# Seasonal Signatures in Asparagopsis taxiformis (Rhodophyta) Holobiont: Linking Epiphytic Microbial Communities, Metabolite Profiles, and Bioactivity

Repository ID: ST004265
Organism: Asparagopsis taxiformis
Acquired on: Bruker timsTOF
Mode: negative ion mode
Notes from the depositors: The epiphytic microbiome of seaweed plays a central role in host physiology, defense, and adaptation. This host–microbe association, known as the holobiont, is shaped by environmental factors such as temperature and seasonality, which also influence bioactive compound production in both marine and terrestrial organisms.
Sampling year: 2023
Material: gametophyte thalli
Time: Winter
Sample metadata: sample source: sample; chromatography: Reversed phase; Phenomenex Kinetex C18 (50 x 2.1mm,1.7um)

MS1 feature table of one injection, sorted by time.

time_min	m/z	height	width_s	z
0.46	141.017	6.3e5	7	1
0.46	286.731	1.3e5	9	-
0.46	388.639	9.9e4	7	-
0.46	386.642	6.6e4	7	-
0.46	223.020	6.2e4	7	-
0.46	390.637	6.1e4	7	-
0.46	305.024	5.4e4	7	-
0.46	160.843	4.5e4	5	-
0.46	177.870	3.6e4	10	-
0.46	279.778	3.4e4	10	-
0.46	281.776	3.2e4	10	-
0.46	276.820	2.4e4	10	-
0.46	162.841	2.3e4	5	-
0.46	158.845	2.3e4	5	-
0.46	274.822	2.2e4	8	-
0.46	127.002	2.0e4	12	-
0.46	175.872	1.9e4	10	-
0.46	179.868	1.7e4	9	-
0.46	384.643	1.5e4	9	-
0.46	253.093	6.3e3	12	-
0.46	166.851	5.5e3	7	-
0.49	182.825	1.1e6	7	-
0.49	180.827	6.1e5	7	-
0.49	184.823	5.7e5	7	-
0.49	160.922	2.1e5	7	-
0.49	162.920	2.0e5	7	-
0.49	163.897	1.4e5	7	1
0.49	284.733	1.3e5	11	-
0.49	490.548	1.1e5	7	-
0.49	492.546	1.1e5	7	-
0.49	488.550	5.5e4	7	-
0.49	282.735	4.0e4	11	-
0.49	288.729	3.8e4	11	-
0.49	110.976	3.5e4	9	-
0.49	242.925	2.5e4	7	-
0.49	244.923	2.4e4	7	-
0.49	387.027	2.1e4	7	-
0.49	138.875	2.0e4	7	-
0.49	267.803	1.4e4	5	-
0.49	136.878	1.3e4	9	-
